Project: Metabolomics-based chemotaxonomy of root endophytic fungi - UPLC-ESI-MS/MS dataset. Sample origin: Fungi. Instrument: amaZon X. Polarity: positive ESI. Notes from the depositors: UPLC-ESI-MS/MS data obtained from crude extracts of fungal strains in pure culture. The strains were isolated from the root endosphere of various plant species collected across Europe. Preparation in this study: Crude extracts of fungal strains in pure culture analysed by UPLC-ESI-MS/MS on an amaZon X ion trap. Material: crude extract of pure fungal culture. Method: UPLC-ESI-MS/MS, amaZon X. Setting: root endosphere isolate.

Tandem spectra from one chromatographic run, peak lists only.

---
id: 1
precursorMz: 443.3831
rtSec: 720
mz_array: [208.9628, 234.1158, 271.0941, 283.2631, 299.0159, 305.1123, 372.4098, 383.1795, 395.2721, 396.2527, 406.3868, 407.3242, 408.2898, 409.1986, 423.3028, 424.2744, 425.2824, 426.2551]
intensity_array: [0.12, 0.11, 0.14, 0.11, 0.10, 0.11, 0.10, 0.11, 0.24, 0.15, 0.15, 0.13, 0.30, 0.16, 0.56, 0.63, 1.00, 0.36]

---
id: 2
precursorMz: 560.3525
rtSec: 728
mz_array: [257.2129, 267.2022, 348.2763, 364.2474, 381.2332, 382.3019, 383.2529, 391.2961, 392.2708, 393.3303, 401.2606, 409.2680, 410.2350, 411.2976, 427.2350, 428.2355, 542.2551, 543.2666]
intensity_array: [0.10, 0.11, 0.12, 0.16, 0.24, 0.13, 0.16, 0.35, 0.22, 0.27, 0.20, 0.46, 0.10, 0.14, 1.00, 0.28, 0.91, 0.34]

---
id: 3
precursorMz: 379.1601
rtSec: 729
mz_array: [142.0967, 145.1341, 157.0767, 159.0968, 160.1215, 171.1117, 183.1385, 185.0938, 197.1407, 225.1337, 239.1835, 251.1425, 252.1575, 253.1813, 293.2013, 295.1252, 297.2271, 309.2285]
intensity_array: [0.15, 0.19, 0.76, 0.77, 0.16, 1.00, 0.19, 0.23, 0.40, 0.15, 0.24, 0.33, 0.16, 0.67, 0.35, 0.26, 0.15, 0.45]

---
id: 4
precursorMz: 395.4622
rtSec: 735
mz_array: [215.1535, 237.1523, 241.0605, 251.1286, 253.1860, 269.1544, 270.1769, 271.2040, 293.1905, 294.1536, 307.2120, 308.1790, 311.1891, 312.2194, 325.1853, 335.2790, 377.2859, 378.3068]
intensity_array: [0.07, 0.06, 0.06, 0.20, 0.11, 0.31, 0.08, 0.11, 0.25, 0.09, 0.21, 0.11, 1.00, 0.15, 0.12, 0.08, 0.89, 0.25]

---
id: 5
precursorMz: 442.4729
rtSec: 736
mz_array: [186.1721, 187.1817, 198.2110, 250.1160, 265.2809, 282.2100, 283.2009, 300.2522, 301.3237, 318.1288, 371.0924, 406.4899, 407.3313, 423.2173, 423.3595, 424.4203, 425.3016, 426.2955]
intensity_array: [1.00, 0.11, 0.02, 0.02, 0.03, 0.12, 0.03, 0.38, 0.05, 0.01, 0.01, 0.05, 0.02, 0.04, 0.02, 0.16, 0.11, 0.01]

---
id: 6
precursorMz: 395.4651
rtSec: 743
mz_array: [223.0486, 237.0751, 265.1577, 269.2019, 283.1212, 285.2094, 293.1027, 293.2711, 307.2225, 311.2203, 312.1848, 321.1364, 325.2606, 335.1806, 337.2623, 376.2648, 377.2870, 378.2906]
intensity_array: [0.14, 0.10, 0.19, 0.41, 0.10, 0.11, 0.37, 0.19, 0.30, 0.63, 0.11, 0.15, 0.12, 0.16, 0.12, 0.26, 1.00, 0.22]

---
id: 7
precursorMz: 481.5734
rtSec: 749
mz_array: [355.1976, 356.1846, 357.2308, 393.3031, 450.4596, 453.3481, 463.2606, 464.2336, 465.1203]
intensity_array: [1.00, 0.18, 0.02, 0.02, 0.01, 0.12, 0.02, 0.01, 0.01]

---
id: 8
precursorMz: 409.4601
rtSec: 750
mz_array: [199.0916, 211.1426, 212.1097, 251.1161, 265.0815, 266.1311, 267.1236, 269.1296, 270.1276, 284.1830, 285.1338, 321.1862, 339.2299, 363.1205, 364.1816, 390.3082, 391.1320, 391.3661]
intensity_array: [0.09, 0.53, 0.09, 0.10, 0.14, 0.09, 0.18, 1.00, 0.19, 0.09, 0.19, 0.10, 0.09, 0.13, 0.16, 0.35, 0.33, 0.10]

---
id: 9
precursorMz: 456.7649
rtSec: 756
mz_array: [186.1136, 200.2040, 201.1933, 227.0694, 282.2575, 300.2680, 301.1913, 331.1111, 332.1146, 376.0239, 399.3486, 411.1399, 421.0235, 421.2863, 437.2158, 438.4366, 438.7049, 439.2612]
intensity_array: [0.02, 1.00, 0.10, 0.02, 0.13, 0.26, 0.05, 0.02, 0.02, 0.02, 0.02, 0.01, 0.02, 0.04, 0.03, 0.07, 0.02, 0.08]

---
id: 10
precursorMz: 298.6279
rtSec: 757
mz_array: [128.1155, 144.1155, 158.9905, 165.1496, 183.1469, 186.0539, 223.0844, 227.1292, 229.1057, 247.0847, 251.9587, 252.9278, 270.2717, 279.1595, 280.1822, 280.8428, 280.9917, 282.1468]
intensity_array: [0.71, 0.74, 0.42, 0.36, 0.47, 1.00, 0.54, 0.62, 0.53, 0.98, 0.42, 0.60, 0.81, 0.70, 0.54, 0.59, 0.41, 0.57]

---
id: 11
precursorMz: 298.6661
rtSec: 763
mz_array: [111.0533, 156.9907, 181.1471, 183.0683, 190.8968, 199.0544, 209.0845, 227.0529, 241.1707, 242.0844, 251.1369, 267.3074, 268.2985, 278.8972, 279.1658, 279.8971, 280.1059, 281.1169]
intensity_array: [0.93, 0.52, 0.22, 0.58, 0.82, 0.25, 0.23, 0.47, 0.96, 0.27, 0.57, 0.49, 1.00, 0.77, 0.79, 0.58, 0.64, 0.37]

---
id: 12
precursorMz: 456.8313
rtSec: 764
mz_array: [200.1770, 212.2549, 247.0724, 300.3167, 301.2260, 303.3401, 315.0950, 328.2063, 366.3900, 393.2966, 397.3646, 411.2816, 421.2398, 437.2309, 438.3003, 439.3024, 440.0864, 440.3701]
intensity_array: [0.33, 0.27, 0.06, 0.09, 0.09, 0.06, 0.09, 0.04, 1.00, 0.05, 0.13, 0.05, 0.14, 0.13, 0.24, 0.31, 0.06, 0.04]

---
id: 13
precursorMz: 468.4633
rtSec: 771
mz_array: [133.1118, 135.1174, 161.1089, 175.0936, 185.0863, 188.9657, 214.1543, 229.0674, 300.1989, 421.1778, 428.2391, 437.2298, 449.2070, 449.5183, 450.2972, 451.0802, 451.3303, 452.2772]
intensity_array: [0.28, 0.30, 0.31, 0.32, 0.30, 0.27, 1.00, 0.30, 0.38, 0.59, 0.37, 0.43, 0.45, 0.27, 0.71, 0.36, 0.67, 0.57]

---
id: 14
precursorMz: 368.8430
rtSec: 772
mz_array: [184.9991, 195.0843, 227.1636, 236.1156, 257.0374, 268.2357, 269.2658, 285.0555, 287.0063, 324.3251, 325.0731, 326.1793, 333.1414, 345.6542, 348.2003, 351.2017, 352.3923, 353.2102]
intensity_array: [0.23, 0.20, 0.24, 0.24, 0.53, 0.29, 0.23, 0.23, 0.45, 1.00, 0.42, 0.18, 0.27, 0.20, 0.23, 0.45, 0.64, 0.21]

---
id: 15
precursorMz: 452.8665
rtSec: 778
mz_array: [172.1558, 184.2327, 310.3222, 312.3554, 313.3757, 335.0607, 366.1469, 377.0843, 435.2487]
intensity_array: [0.03, 0.04, 0.10, 1.00, 0.25, 0.01, 0.01, 0.02, 0.04]

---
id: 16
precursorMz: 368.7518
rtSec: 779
mz_array: [135.1780, 147.1379, 175.1160, 182.0530, 225.0992, 249.9492, 253.1601, 255.2167, 293.3345, 321.1782, 322.3856, 324.3017, 331.1849, 333.2347, 340.0773, 345.2822, 349.1344, 350.2212]
intensity_array: [0.16, 0.12, 0.41, 0.13, 0.12, 0.13, 0.15, 0.12, 0.11, 0.12, 0.17, 1.00, 0.09, 0.13, 0.20, 0.12, 0.23, 0.47]

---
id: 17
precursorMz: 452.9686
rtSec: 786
mz_array: [295.0665, 309.1278, 310.3091, 311.0205, 312.3543, 313.3365, 325.1214, 410.2485, 411.1647, 413.1801, 431.8174, 432.3548, 432.7068, 433.4169, 434.0172, 435.1935, 435.9716, 450.9368]
intensity_array: [0.23, 0.74, 0.19, 0.13, 1.00, 0.31, 0.38, 0.25, 0.85, 0.75, 0.18, 0.23, 0.30, 0.17, 0.15, 0.18, 0.15, 0.13]

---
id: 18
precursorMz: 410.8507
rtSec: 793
mz_array: [125.0962, 171.1088, 173.1516, 175.1066, 191.0617, 213.0547, 215.0779, 227.0812, 265.1361, 267.0907, 269.1683, 307.0477, 321.2418, 323.1797, 391.2058, 392.6795, 393.2685, 394.2769]
intensity_array: [0.07, 0.06, 0.09, 0.07, 0.12, 0.09, 0.06, 0.06, 0.06, 0.18, 0.05, 0.04, 0.04, 0.07, 0.22, 0.05, 1.00, 0.34]

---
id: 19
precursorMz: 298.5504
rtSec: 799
mz_array: [143.1756, 154.9568, 159.0529, 171.0272, 180.1158, 185.0059, 197.0529, 199.0931, 203.0220, 212.9039, 223.1446, 225.2092, 227.1151, 239.1467, 256.2697, 268.2406, 279.2157, 284.8972]
intensity_array: [0.31, 0.25, 0.35, 0.34, 0.32, 0.79, 0.37, 0.43, 0.34, 0.26, 0.52, 0.28, 0.25, 0.35, 0.56, 0.40, 1.00, 0.57]

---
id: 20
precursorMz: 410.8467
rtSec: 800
mz_array: [225.0965, 229.1398, 265.1321, 267.0935, 269.1397, 283.1002, 285.1193, 287.1937, 305.1595, 309.2343, 323.2450, 327.1941, 337.2056, 365.3044, 375.2389, 391.2445, 393.2745, 394.2883]
intensity_array: [0.11, 0.10, 0.13, 0.26, 0.17, 0.13, 0.36, 0.12, 0.12, 0.15, 0.16, 0.24, 0.15, 0.13, 0.12, 0.35, 1.00, 0.13]

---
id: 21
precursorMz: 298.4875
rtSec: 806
mz_array: [111.1157, 134.9903, 166.8347, 191.0531, 194.8987, 211.1464, 213.2405, 216.1161, 217.0218, 227.0846, 229.2412, 256.2581, 270.2163, 271.1157, 278.8690, 279.1569, 281.1949, 296.2719]
intensity_array: [0.33, 0.31, 0.66, 0.49, 0.34, 0.37, 0.65, 0.51, 0.59, 0.33, 0.77, 0.96, 1.00, 0.42, 0.61, 0.28, 0.29, 0.60]

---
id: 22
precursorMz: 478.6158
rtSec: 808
mz_array: [211.9482, 301.2540, 337.1636, 349.1431, 351.1470, 403.0597, 419.2318, 431.0451, 433.2074, 434.3687, 435.1819, 436.3689, 447.2129, 458.2934, 459.3026, 460.2701, 461.2637, 462.3725]
intensity_array: [0.19, 0.15, 0.26, 0.16, 0.15, 0.18, 0.29, 0.25, 0.34, 0.21, 0.27, 0.15, 0.31, 0.17, 0.31, 1.00, 0.52, 0.31]

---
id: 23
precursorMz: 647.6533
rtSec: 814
mz_array: [291.0208, 329.2017, 385.1951, 441.2498, 442.2312, 527.3298, 528.3652, 567.3151, 591.3337, 592.3459, 601.3174, 602.3262, 603.3230, 613.2468, 628.2859, 629.3026, 630.2716, 631.3540]
intensity_array: [0.06, 0.10, 0.15, 0.48, 0.19, 1.00, 0.23, 0.12, 0.22, 0.14, 0.10, 0.06, 0.07, 0.11, 0.06, 0.63, 0.17, 0.06]

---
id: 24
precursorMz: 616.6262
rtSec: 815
mz_array: [291.1561, 301.1437, 322.1519, 359.1069, 377.2832, 421.2397, 445.2799, 471.2259, 499.2804, 535.2692, 555.2476, 581.3311, 587.2247, 596.4711, 597.3210, 598.3781, 599.5395, 600.4054]
intensity_array: [0.29, 0.61, 0.33, 0.28, 0.29, 0.30, 0.37, 0.31, 0.64, 0.27, 0.27, 0.45, 0.28, 0.32, 0.50, 1.00, 0.54, 0.34]

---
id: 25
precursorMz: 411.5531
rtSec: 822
mz_array: [173.0550, 191.1133, 213.0682, 215.0981, 229.1079, 241.0862, 251.1323, 267.1534, 269.1954, 270.1374, 271.1447, 285.2072, 323.1307, 341.2730, 353.2506, 354.2474, 393.2702, 394.2894]
intensity_array: [0.10, 0.10, 0.09, 0.08, 0.15, 0.10, 0.11, 0.07, 0.33, 0.11, 0.07, 0.35, 0.08, 0.10, 1.00, 0.24, 0.32, 0.07]

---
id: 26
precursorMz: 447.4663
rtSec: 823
mz_array: [148.9904, 264.1475, 281.8969, 311.1782, 344.3031, 351.1383, 352.1783, 357.1781, 375.1154, 377.0461, 387.1945, 388.2306, 391.1442, 405.2718, 411.6690, 413.2094, 428.2467, 430.3665]
intensity_array: [0.35, 0.38, 0.33, 0.31, 0.44, 0.33, 0.43, 0.48, 0.44, 0.56, 0.37, 0.72, 0.34, 0.34, 0.37, 0.35, 1.00, 0.32]

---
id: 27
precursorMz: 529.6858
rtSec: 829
mz_array: [167.0531, 223.9593, 251.0466, 276.0843, 313.3035, 321.2717, 372.1657, 377.2109, 391.0844, 412.4280, 441.4388, 463.3817, 482.3187, 483.2563, 485.0432, 507.9972, 511.2023, 512.0533]
intensity_array: [0.34, 0.37, 1.00, 0.30, 0.35, 0.44, 0.36, 0.53, 0.44, 0.30, 0.32, 0.42, 0.33, 0.42, 0.49, 0.34, 0.85, 0.37]

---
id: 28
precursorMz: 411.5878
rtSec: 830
mz_array: [173.1286, 251.1277, 267.1204, 268.1235, 269.1324, 283.1266, 285.0802, 287.1310, 301.1411, 319.1279, 341.1499, 351.1310, 353.1989, 354.1476, 375.2896, 392.3185, 393.2880, 394.2332]
intensity_array: [0.14, 0.19, 0.14, 0.14, 0.24, 0.12, 0.27, 0.24, 0.14, 0.12, 0.15, 0.14, 0.47, 0.12, 0.17, 0.29, 1.00, 0.27]

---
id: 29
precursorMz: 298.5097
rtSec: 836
mz_array: [129.0218, 142.0459, 146.0845, 150.9594, 176.1470, 179.9593, 202.0843, 212.1780, 224.2088, 239.0842, 243.0843, 245.1781, 248.0843, 251.1155, 255.1154, 256.1153, 279.2095, 285.2092]
intensity_array: [0.67, 0.76, 0.49, 0.87, 0.41, 0.41, 0.94, 0.31, 0.39, 0.25, 1.00, 0.40, 0.65, 0.88, 0.25, 0.99, 0.37, 0.33]

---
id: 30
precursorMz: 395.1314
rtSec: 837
mz_array: [173.0936, 213.0795, 237.1517, 251.1461, 267.1647, 268.1583, 269.1800, 270.1873, 271.1900, 293.1604, 307.1895, 311.1801, 312.2159, 325.2421, 335.1792, 375.2632, 377.2598, 378.3186]
intensity_array: [0.10, 0.10, 0.10, 0.28, 0.10, 0.33, 0.39, 0.11, 0.13, 0.36, 0.22, 1.00, 0.19, 0.22, 0.11, 0.16, 0.78, 0.25]

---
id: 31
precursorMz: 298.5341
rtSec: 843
mz_array: [114.0440, 141.9907, 144.1418, 158.0530, 171.0841, 182.9597, 199.0219, 231.0843, 251.0841, 262.2718, 268.1467, 270.1777, 273.8657, 279.1310, 279.3456, 280.2409, 281.1429, 281.3370]
intensity_array: [0.17, 0.12, 0.25, 0.68, 0.36, 0.26, 0.37, 1.00, 0.17, 0.68, 0.22, 0.18, 0.19, 0.37, 0.10, 0.46, 0.24, 0.35]

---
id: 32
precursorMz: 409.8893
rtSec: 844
mz_array: [189.1013, 203.0545, 267.1344, 269.1365, 281.1798, 283.1356, 284.2179, 285.1187, 286.1263, 297.0970, 307.1825, 321.1658, 325.2128, 339.1855, 340.1622, 353.2703, 363.2553, 391.2874]
intensity_array: [0.12, 0.10, 0.07, 0.12, 0.07, 0.26, 0.06, 1.00, 0.23, 0.07, 0.10, 0.10, 0.06, 0.24, 0.08, 0.08, 0.08, 0.15]

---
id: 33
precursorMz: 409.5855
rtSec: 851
mz_array: [174.9888, 189.0608, 213.0486, 267.1375, 283.1129, 284.0540, 285.1451, 286.2057, 311.1103, 321.1284, 335.1586, 339.1880, 363.2241, 364.2192, 390.9212, 391.2599, 392.1118, 392.3501]
intensity_array: [0.14, 0.32, 0.13, 0.44, 0.25, 0.12, 1.00, 0.19, 0.12, 0.28, 0.12, 0.55, 0.43, 0.24, 0.13, 0.69, 0.11, 0.18]

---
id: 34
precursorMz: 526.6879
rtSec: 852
mz_array: [270.2966, 271.3035, 282.3036, 283.3058, 300.2925, 301.2550, 327.1262, 328.1772, 393.2714, 480.3423, 481.3472, 484.0506, 485.1460, 505.3712, 507.4645, 508.4053, 509.3008, 510.3402]
intensity_array: [1.00, 0.17, 0.08, 0.14, 0.18, 0.06, 0.23, 0.10, 0.06, 0.07, 0.07, 0.15, 0.07, 0.09, 0.08, 0.16, 0.35, 0.10]

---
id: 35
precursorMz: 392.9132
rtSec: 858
mz_array: [113.1356, 148.9878, 150.0361, 166.9769, 259.7837, 260.1835, 260.8376, 265.0843, 267.1050, 268.0752, 279.0108, 280.0576, 281.1390, 303.0859, 305.0381, 307.2118, 373.2998, 375.2589]
intensity_array: [0.07, 1.00, 0.07, 0.21, 0.03, 0.12, 0.06, 0.03, 0.05, 0.03, 0.38, 0.11, 0.09, 0.03, 0.02, 0.02, 0.02, 0.08]

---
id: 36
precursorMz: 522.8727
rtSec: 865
mz_array: [268.2589, 270.3027, 272.3320, 296.3394, 298.3567, 299.3671, 300.3610, 326.3966, 327.1301, 379.2080, 476.3053, 477.3055, 503.2742, 504.4453, 506.4847]
intensity_array: [0.06, 0.98, 0.01, 0.05, 1.00, 0.23, 0.02, 0.01, 0.02, 0.02, 0.01, 0.01, 0.01, 0.02, 0.01]

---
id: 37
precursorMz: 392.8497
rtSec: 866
mz_array: [113.1337, 149.0012, 167.0072, 225.0868, 249.1375, 261.1057, 263.0898, 267.1098, 268.1683, 275.1682, 278.9910, 280.0706, 281.1201, 293.1575, 321.1388, 333.2754, 373.2290, 375.2846]
intensity_array: [0.11, 1.00, 0.25, 0.10, 0.08, 0.10, 0.08, 0.11, 0.09, 0.22, 0.51, 0.10, 0.16, 0.14, 0.08, 0.16, 0.13, 0.13]

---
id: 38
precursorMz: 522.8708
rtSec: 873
mz_array: [269.3165, 271.2006, 283.1385, 298.3516, 299.2766, 322.1684, 350.1927, 351.1801, 367.1647, 379.2355, 381.2772, 461.2552, 465.3439, 477.2535, 478.0758, 503.4090, 504.3911, 505.2419]
intensity_array: [0.07, 0.10, 0.07, 1.00, 0.18, 0.11, 0.07, 0.12, 0.11, 0.09, 0.07, 0.08, 0.15, 0.12, 0.08, 0.09, 0.12, 0.17]

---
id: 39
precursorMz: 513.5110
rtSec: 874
mz_array: [256.2482, 257.2325, 283.2303, 327.1285, 328.0789, 429.2886, 445.1889, 466.3828, 467.4560, 469.2448, 476.1337, 479.3753, 494.2435, 494.5026, 495.3110, 496.2657, 497.2684, 511.3810]
intensity_array: [0.32, 0.27, 0.19, 1.00, 0.25, 0.23, 0.17, 0.54, 0.19, 0.24, 0.17, 0.47, 0.18, 0.27, 0.85, 0.35, 0.25, 0.59]

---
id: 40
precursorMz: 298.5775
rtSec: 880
mz_array: [123.1154, 125.0099, 224.1780, 226.1155, 252.9896, 296.0199]
intensity_array: [0.78, 0.06, 0.36, 1.00, 0.47, 0.20]

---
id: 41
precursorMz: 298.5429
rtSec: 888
mz_array: [108.0703, 190.8349, 199.0806, 223.1042, 229.0938, 229.8962, 241.0411, 252.8344, 270.2713, 279.0533, 282.3029]
intensity_array: [0.77, 0.77, 0.13, 0.05, 0.03, 0.30, 0.05, 0.34, 0.28, 1.00, 0.62]

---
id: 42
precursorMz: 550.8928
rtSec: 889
mz_array: [179.1469, 287.0168, 297.3191, 298.3483, 299.3357, 341.2831, 343.1175, 351.0844, 375.1467, 378.1155, 449.2112, 461.2259, 486.3344, 505.2406, 532.2509, 533.3308, 535.3457, 540.1469]
intensity_array: [0.02, 0.03, 0.03, 1.00, 0.24, 0.02, 0.04, 0.02, 0.02, 0.02, 0.03, 0.03, 0.02, 0.03, 0.02, 0.02, 0.21, 0.02]

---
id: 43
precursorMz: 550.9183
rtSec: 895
mz_array: [298.3092, 299.3199, 383.0282, 393.1738, 425.1784, 433.2834, 464.9776, 465.2361, 466.3105, 505.1940, 505.4043, 506.2808, 521.3664, 524.0419, 531.2320, 531.5049, 534.3281, 535.3677]
intensity_array: [1.00, 0.20, 0.05, 0.07, 0.11, 0.05, 0.05, 0.08, 0.05, 0.10, 0.06, 0.05, 0.06, 0.04, 0.07, 0.04, 0.08, 0.14]

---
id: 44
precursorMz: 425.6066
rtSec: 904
mz_array: [214.9492, 227.1231, 239.0329, 241.0438, 250.2123, 283.0560, 298.3321, 322.3887, 355.2028, 357.1347, 361.2348, 365.1261, 367.2803, 368.1913, 379.1362, 393.2004, 407.2625, 408.3123]
intensity_array: [0.12, 0.12, 0.24, 0.12, 0.11, 0.15, 0.11, 0.13, 0.13, 0.23, 0.14, 0.26, 1.00, 0.36, 0.16, 0.11, 0.85, 0.44]

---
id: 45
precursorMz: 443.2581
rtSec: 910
mz_array: [162.0675, 247.1273, 261.1404, 271.0989, 283.2266, 311.2504, 315.0959, 373.1591, 384.3336, 385.2698, 396.2446, 397.2406, 399.2216, 423.3170, 424.3227, 425.2330, 426.2293, 427.2498]
intensity_array: [0.39, 0.29, 0.61, 0.54, 0.37, 0.41, 0.51, 0.55, 0.29, 1.00, 0.30, 0.42, 0.47, 0.38, 0.39, 0.48, 0.29, 0.37]

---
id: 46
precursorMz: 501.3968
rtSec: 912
mz_array: [189.0057, 261.0746, 278.0596, 305.1461, 319.1107, 388.2703, 425.3686, 427.2926, 429.3230, 443.3112, 445.2879, 451.3195, 455.3117, 465.3527, 482.2566, 483.3162, 485.2987, 499.2296]
intensity_array: [0.36, 0.39, 0.38, 0.30, 0.33, 0.28, 0.37, 0.37, 0.65, 0.71, 0.48, 0.28, 0.33, 0.44, 0.57, 0.71, 1.00, 0.26]

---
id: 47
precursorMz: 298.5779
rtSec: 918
mz_array: [147.0000, 214.8954, 216.0491, 237.1453, 252.8961, 281.0466]
intensity_array: [0.11, 0.27, 0.10, 0.30, 0.18, 1.00]

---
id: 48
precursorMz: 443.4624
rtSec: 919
mz_array: [171.0956, 215.1167, 226.8847, 247.2138, 261.1306, 262.8357, 309.0447, 315.1571, 367.2755, 384.2804, 385.1726, 396.1690, 397.1533, 399.2559, 424.3969, 425.3076, 426.2700, 427.1389]
intensity_array: [0.19, 0.25, 0.28, 0.55, 0.72, 0.25, 0.20, 0.20, 0.29, 0.23, 0.48, 0.29, 0.44, 0.76, 0.21, 1.00, 0.25, 0.28]

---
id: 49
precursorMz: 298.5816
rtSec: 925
mz_array: [180.9155, 254.2406, 268.2531, 280.1779]
intensity_array: [0.24, 1.00, 0.91, 0.32]

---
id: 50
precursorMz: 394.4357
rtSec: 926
mz_array: [134.1210, 199.0848, 211.1198, 225.1371, 227.1599, 251.1442, 253.1559, 267.1406, 268.1329, 269.1439, 270.1458, 283.1652, 291.1044, 309.1829, 322.1855, 323.2139, 335.2320, 375.4205]
intensity_array: [0.24, 0.08, 0.07, 0.04, 0.04, 0.07, 0.04, 0.20, 1.00, 0.35, 0.07, 0.05, 0.04, 0.08, 0.05, 0.13, 0.15, 0.04]

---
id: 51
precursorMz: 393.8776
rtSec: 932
mz_array: [155.0462, 171.0745, 199.0917, 211.0982, 225.1596, 241.0365, 249.1522, 251.1685, 253.0903, 267.1517, 268.1561, 269.1452, 270.1105, 309.2698, 323.2094, 335.2085, 336.2776, 375.2888]
intensity_array: [0.04, 0.04, 0.07, 0.05, 0.04, 0.04, 0.04, 0.08, 0.03, 0.18, 1.00, 0.36, 0.06, 0.07, 0.05, 0.17, 0.05, 0.05]

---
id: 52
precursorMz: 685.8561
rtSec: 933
mz_array: [283.0844, 288.1471, 301.2100, 331.1928, 357.2720, 373.0850, 375.2222, 420.1578, 531.4591, 572.6156, 598.2291, 620.3032, 640.4039, 648.9353, 680.3691, 681.4910, 682.4218, 683.3456]
intensity_array: [0.18, 0.29, 0.22, 0.20, 0.21, 0.34, 0.58, 0.20, 0.19, 0.19, 1.00, 0.27, 0.36, 0.26, 0.22, 0.21, 0.28, 0.91]

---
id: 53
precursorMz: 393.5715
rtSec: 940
mz_array: [134.1091, 197.1033, 199.1518, 211.1372, 227.1514, 240.9944, 251.1464, 265.1463, 267.1646, 268.1735, 269.1367, 281.1332, 283.2102, 309.2030, 323.1462, 335.1979, 336.2737, 375.2937]
intensity_array: [0.08, 0.04, 0.11, 0.09, 0.04, 0.04, 0.09, 0.04, 0.25, 1.00, 0.46, 0.05, 0.07, 0.07, 0.04, 0.08, 0.05, 0.09]

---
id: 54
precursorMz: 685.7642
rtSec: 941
mz_array: [323.1162, 331.0219, 405.0749, 429.1655, 430.1845, 454.5218, 483.2453, 513.3186, 515.2949, 595.4594, 616.5356, 617.4930, 629.4260, 639.3976, 649.1788, 669.3699, 671.4592, 683.4052]
intensity_array: [0.31, 0.27, 0.24, 0.48, 0.44, 0.22, 0.24, 0.56, 1.00, 0.23, 0.26, 0.30, 0.59, 0.28, 0.24, 0.32, 0.28, 0.73]

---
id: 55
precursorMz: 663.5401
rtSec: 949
mz_array: [336.0702, 405.1942, 449.2852, 481.1741, 489.3032, 495.3119, 496.2463, 503.3474, 543.3503, 549.2472, 550.3049, 551.3102, 552.2548, 553.2004, 607.3003, 607.4744, 608.2687, 661.3708]
intensity_array: [0.08, 0.09, 0.06, 0.05, 0.09, 0.24, 0.21, 0.05, 0.15, 0.22, 0.05, 0.94, 0.39, 0.05, 1.00, 0.10, 0.39, 0.14]

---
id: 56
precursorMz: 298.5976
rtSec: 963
mz_array: [187.2387, 199.0846, 268.3286, 281.3027, 282.0219, 282.3099]
intensity_array: [0.29, 1.00, 0.10, 0.36, 0.35, 0.35]

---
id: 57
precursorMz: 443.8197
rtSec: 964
mz_array: [241.1215, 247.1556, 248.9986, 261.0566, 311.3039, 343.2659, 367.2727, 374.3199, 383.2401, 385.2842, 397.1934, 399.1860, 401.3662, 409.1633, 411.3278, 424.2968, 425.2802, 427.2410]
intensity_array: [0.17, 0.27, 0.14, 0.43, 0.24, 0.16, 0.15, 0.15, 0.14, 0.46, 0.30, 0.45, 0.26, 0.27, 0.14, 0.18, 0.25, 1.00]

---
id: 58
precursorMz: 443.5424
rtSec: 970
mz_array: [145.0484, 161.1207, 217.1359, 226.8655, 261.1209, 293.1774, 311.3688, 344.9517, 356.8039, 385.1715, 385.3703, 396.3573, 399.1222, 399.3160, 424.2687, 425.3227, 427.2451, 428.2111]
intensity_array: [0.26, 0.31, 0.22, 0.23, 1.00, 0.36, 0.25, 0.22, 0.21, 0.32, 0.32, 0.22, 0.41, 0.45, 0.36, 0.58, 0.78, 0.23]

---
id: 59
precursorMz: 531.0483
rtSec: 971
mz_array: [162.1200, 353.1361, 354.1263, 367.1348, 368.1651, 369.1469, 380.1430, 382.2267, 383.1169, 384.1500, 395.2029, 501.2050, 512.2459, 513.2498, 515.2155, 516.1951, 517.2535, 529.2507]
intensity_array: [0.03, 0.07, 0.09, 0.04, 0.06, 0.04, 0.08, 0.07, 0.27, 0.05, 0.06, 0.03, 0.03, 0.04, 1.00, 0.43, 0.07, 0.03]

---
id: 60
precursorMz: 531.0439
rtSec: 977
mz_array: [349.1229, 353.0823, 354.1335, 368.1106, 369.1123, 380.0879, 382.1369, 383.1260, 485.1478, 497.2357, 501.2301, 502.2870, 511.2826, 512.2870, 514.2588, 515.2472, 516.2292, 517.2535]
intensity_array: [0.08, 0.06, 0.10, 0.05, 0.04, 0.10, 0.12, 0.35, 0.04, 0.05, 0.05, 0.07, 0.04, 0.08, 0.05, 1.00, 0.28, 0.07]
